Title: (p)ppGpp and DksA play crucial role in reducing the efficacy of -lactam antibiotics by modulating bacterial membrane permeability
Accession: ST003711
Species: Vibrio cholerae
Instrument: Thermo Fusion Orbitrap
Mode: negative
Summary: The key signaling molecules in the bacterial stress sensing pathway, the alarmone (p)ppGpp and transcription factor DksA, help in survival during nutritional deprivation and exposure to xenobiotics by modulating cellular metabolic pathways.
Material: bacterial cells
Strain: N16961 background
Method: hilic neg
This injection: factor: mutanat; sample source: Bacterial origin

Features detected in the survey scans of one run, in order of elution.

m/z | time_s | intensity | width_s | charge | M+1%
134.8659 | 3 | 6.0e4 | 8 | - | -
305.0821 | 7 | 2.1e4 | 9 | - | -
184.8864 | 8 | 7.1e3 | 46 | - | -
163.8394 | 8 | 6.9e3 | 39 | - | -
213.0558 | 10 | 1.5e4 | 11 | - | -
158.8466 | 10 | 1.4e4 | 41 | - | -
218.0065 | 10 | 5.6e3 | 16 | - | -
186.8835 | 10 | 4.6e3 | 16 | - | -
232.9755 | 12 | 4.1e4 | 43 | - | -
646.4426 | 12 | 5.1e3 | 16 | - | -
220.8532 | 14 | 1.1e4 | 44 | - | -
161.8422 | 14 | 7.4e3 | 46 | - | -
354.7521 | 14 | 5.0e3 | 46 | - | -
472.7790 | 14 | 4.8e3 | 43 | - | -
231.9785 | 14 | 4.6e3 | 18 | - | -
596.4825 | 16 | 4.6e3 | 18 | - | -
222.8503 | 17 | 8.3e3 | 44 | - | -
490.5912 | 17 | 4.7e3 | 43 | - | -
160.8436 | 19 | 1.1e4 | 46 | - | -
187.8609 | 19 | 4.5e3 | 34 | - | -
522.6672 | 21 | 5.9e3 | 19 | - | -
166.8365 | 21 | 5.8e3 | 41 | - | -
212.9210 | 21 | 4.6e3 | 30 | - | -
120.9287 | 23 | 8.9e3 | 44 | - | -
448.6199 | 23 | 5.6e3 | 32 | - | -
250.8272 | 24 | 5.1e3 | 32 | - | -
243.0063 | 24 | 4.9e3 | 35 | - | -
776.2933 | 26 | 5.2e3 | 12 | - | -
433.6488 | 26 | 5.1e3 | 18 | - | -
352.7940 | 26 | 5.0e3 | 39 | - | -
504.6541 | 26 | 4.6e3 | 35 | - | -
378.7969 | 26 | 4.5e3 | 32 | - | -
430.7685 | 28 | 5.9e3 | 23 | - | -
352.9452 | 28 | 5.4e3 | 14 | - | -
600.4751 | 28 | 5.1e3 | 32 | - | -
650.5223 | 30 | 5.1e3 | 28 | - | -
394.8596 | 30 | 5.1e3 | 25 | - | -
404.9525 | 30 | 5.0e3 | 34 | - | -
334.7835 | 30 | 4.9e3 | 28 | - | -
526.6621 | 30 | 4.7e3 | 30 | - | -
284.8062 | 30 | 4.7e3 | 25 | - | -
698.3993 | 30 | 4.5e3 | 21 | - | -
636.4171 | 31 | 5.5e3 | 30 | - | -
70.9458 | 31 | 4.8e3 | 23 | - | -
784.2820 | 31 | 4.7e3 | 34 | - | -
78.9187 | 33 | 6.9e3 | 23 | - | -
206.1632 | 33 | 4.8e3 | 18 | - | -
438.7057 | 35 | 6.3e3 | 21 | - | -
360.8252 | 35 | 6.0e3 | 30 | - | -
200.1737 | 35 | 4.6e3 | 23 | - | -
159.9922 | 37 | 7.0e3 | 35 | - | -
145.0868 | 37 | 5.8e3 | 39 | - | -
143.9912 | 37 | 4.8e3 | 14 | - | -
169.8770 | 39 | 7.6e3 | 23 | - | -
348.7991 | 39 | 6.5e3 | 27 | - | -
492.5886 | 39 | 6.1e3 | 23 | - | -
772.3013 | 39 | 6.0e3 | 12 | - | -
136.8630 | 40 | 6.6e3 | 14 | - | -
676.4342 | 40 | 5.1e3 | 25 | - | -
442.9077 | 40 | 5.0e3 | 12 | - | -
748.3414 | 40 | 5.0e3 | 32 | - | -
459.0425 | 40 | 4.8e3 | 16 | - | -
72.9429 | 40 | 4.7e3 | 14 | - | -
506.6038 | 40 | 4.6e3 | 19 | - | -
242.2208 | 40 | 4.6e3 | 16 | - | -
157.0517 | 42 | 4.6e3 | 14 | - | -
968.1412 | 44 | 5.7e3 | 21 | - | -
296.7598 | 44 | 5.3e3 | 11 | - | -
296.8825 | 44 | 5.2e3 | 25 | - | -
384.8835 | 44 | 4.6e3 | 43 | - | -
558.7382 | 44 | 4.5e3 | 19 | - | -
324.7547 | 46 | 5.6e3 | 44 | - | -
416.6586 | 46 | 5.3e3 | 41 | - | -
192.8633 | 46 | 5.0e3 | 7 | - | -
343.7421 | 46 | 4.5e3 | 11 | - | -
102.9566 | 47 | 3.5e4 | 11 | - | -
430.6741 | 47 | 6.2e3 | 30 | - | -
219.1755 | 47 | 4.8e3 | 16 | - | -
194.9058 | 49 | 6.5e3 | 11 | - | -
264.1403 | 51 | 2.3e4 | 7 | - | -
117.9285 | 51 | 1.3e4 | 11 | - | -
143.9154 | 51 | 1.3e4 | 11 | - | -
118.9181 | 51 | 8.6e3 | 12 | - | -
413.1326 | 53 | 5.9e4 | 7 | - | -
489.2776 | 53 | 4.7e4 | 9 | 1 | 34
401.1140 | 53 | 4.1e4 | 7 | - | -
257.8193 | 53 | 3.9e4 | 9 | - | -
255.8222 | 53 | 3.4e4 | 7 | - | -
415.1298 | 53 | 3.2e4 | 5 | - | -
327.1641 | 53 | 1.4e4 | 9 | - | -
395.2627 | 53 | 1.3e4 | 7 | - | -
341.1797 | 53 | 1.3e4 | 9 | - | -
259.8165 | 53 | 1.1e4 | 9 | - | -
465.3047 | 53 | 1.1e4 | 5 | - | -
433.2150 | 53 | 9.8e3 | 7 | - | -
437.1770 | 54 | 5.9e4 | 7 | - | -
321.2109 | 54 | 5.8e4 | 7 | - | -
397.2266 | 54 | 5.7e4 | 7 | 1 | 18
199.8050 | 54 | 5.3e4 | 11 | - | -
637.3616 | 54 | 5.2e4 | 5 | - | -
